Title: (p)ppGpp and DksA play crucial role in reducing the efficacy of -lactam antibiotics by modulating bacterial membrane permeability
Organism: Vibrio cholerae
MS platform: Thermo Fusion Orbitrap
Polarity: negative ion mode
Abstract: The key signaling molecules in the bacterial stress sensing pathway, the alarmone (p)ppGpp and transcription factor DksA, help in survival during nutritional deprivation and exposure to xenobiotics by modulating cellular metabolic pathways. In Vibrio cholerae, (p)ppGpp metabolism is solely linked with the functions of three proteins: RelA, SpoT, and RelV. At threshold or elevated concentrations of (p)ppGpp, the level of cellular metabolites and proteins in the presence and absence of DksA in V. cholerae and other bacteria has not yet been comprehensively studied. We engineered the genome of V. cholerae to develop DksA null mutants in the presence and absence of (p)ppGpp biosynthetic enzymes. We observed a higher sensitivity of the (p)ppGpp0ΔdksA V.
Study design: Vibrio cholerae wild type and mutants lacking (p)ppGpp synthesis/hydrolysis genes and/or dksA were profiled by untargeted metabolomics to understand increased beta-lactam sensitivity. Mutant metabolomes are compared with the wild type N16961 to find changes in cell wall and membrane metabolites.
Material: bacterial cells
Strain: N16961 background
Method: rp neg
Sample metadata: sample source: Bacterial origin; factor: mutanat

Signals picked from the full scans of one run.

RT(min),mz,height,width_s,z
4.92,320.8865,4.5e3,115,-
4.92,456.8788,3.5e3,19,-
4.92,142.9750,3.1e3,14,-
4.92,213.8799,3.1e3,14,-
4.92,201.0769,2.7e3,11,-
4.95,146.9876,4.1e3,30,-
4.95,158.8466,3.5e3,19,-
4.98,245.1144,1.5e4,7,-
4.98,365.8836,4.3e3,27,-
4.98,401.2042,3.8e3,9,-
5.01,146.9385,3.9e4,32,-
5.01,96.9694,3.8e4,62,-
5.01,128.9594,2.8e4,71,-
5.01,231.0446,1.0e4,7,-
5.01,142.0508,8.2e3,452,-
5.01,114.9896,7.6e3,66,-
5.01,169.0505,4.6e3,60,-
5.01,324.8809,4.6e3,101,-
5.01,182.8966,4.6e3,34,-
5.01,187.0612,3.9e3,27,-
5.01,145.9416,3.9e3,16,-
5.01,334.8803,3.1e3,25,-
5.01,269.8380,3.1e3,30,-
5.04,316.1516,3.9e4,7,-
5.04,330.1673,1.5e4,9,-
5.04,298.1774,1.3e4,9,-
5.04,391.8969,6.1e3,32,-
5.04,195.9679,5.9e3,99,-
5.04,167.8366,5.1e3,126,-
5.04,162.8934,3.7e3,18,-
5.04,433.8372,3.4e3,11,-
5.07,358.1986,3.2e4,5,-
5.07,454.5334,1.3e4,9,-
5.07,136.8629,6.4e3,11,-
5.07,297.9009,5.3e3,21,-
5.07,403.8786,4.6e3,28,-
5.07,126.8808,4.3e3,106,-
5.07,286.9084,2.7e3,12,-
5.10,909.0715,9.9e3,7,-
5.10,149.0242,5.3e3,154,-
5.10,174.8286,5.2e3,27,-
5.10,211.9146,4.6e3,35,-
5.10,177.9663,2.9e3,12,-
5.10,168.9489,2.8e3,16,-
5.13,96.9599,4.0e4,12,-
5.13,460.0701,3.6e4,5,-
5.13,409.0730,3.4e4,9,-
5.13,130.9440,3.3e4,73,-
5.13,580.2468,1.0e4,5,-
5.13,365.8886,5.2e3,32,-
5.13,147.9700,4.0e3,71,-
5.13,193.9519,3.3e3,19,-
5.13,91.0545,3.3e3,28,-
5.13,218.9887,2.9e3,12,-
5.15,90.9931,1.8e4,14,-
5.15,171.0121,1.8e4,9,-
5.15,191.0136,4.2e3,25,-
5.15,269.2125,3.4e3,21,-
5.18,394.0619,3.2e4,5,-
5.18,445.0592,2.7e4,5,-
5.18,295.1277,1.1e4,5,-
5.18,135.0311,5.9e3,131,-
5.18,88.9879,4.5e3,35,-
5.18,160.8437,3.5e3,43,-
5.18,240.9029,3.2e3,18,-
5.24,325.8623,1.6e4,190,-
5.24,136.8629,6.2e3,18,-
5.24,68.9955,3.4e3,11,-
5.24,242.8877,3.3e3,18,-
5.24,191.9304,2.7e3,11,-
5.27,300.1930,4.0e4,7,-
5.27,130.9440,3.1e4,12,-
5.27,772.1929,2.0e4,5,1
5.27,783.3165,1.6e4,14,-
5.27,430.0115,1.5e4,20,-
5.27,150.9827,1.1e4,149,-
5.27,388.8914,6.4e3,76,-
5.27,253.8270,4.8e3,57,-
5.27,185.0434,4.3e3,9,-
5.27,313.8807,3.8e3,16,-
5.27,437.8486,3.4e3,21,-
5.27,424.8183,3.3e3,11,-
5.27,248.8872,3.1e3,16,-
5.30,920.3748,3.1e4,5,-
5.30,144.0665,1.5e4,85,-
5.30,174.8286,5.4e3,23,-
5.30,511.7925,4.8e3,66,-
5.30,155.0348,3.8e3,25,-
5.30,271.8351,3.8e3,18,-
5.30,223.9629,3.5e3,19,-
5.30,302.9911,3.4e3,14,-
5.30,480.8864,2.7e3,20,-
5.33,96.9599,4.0e4,9,-
5.33,167.0325,1.2e4,5,-
5.33,185.8656,4.8e3,18,-
5.33,588.8979,4.2e3,16,-
5.33,270.9709,4.1e3,44,-
5.33,219.8627,3.9e3,14,-
5.33,622.6219,3.9e3,16,-
5.33,433.8368,3.9e3,20,-
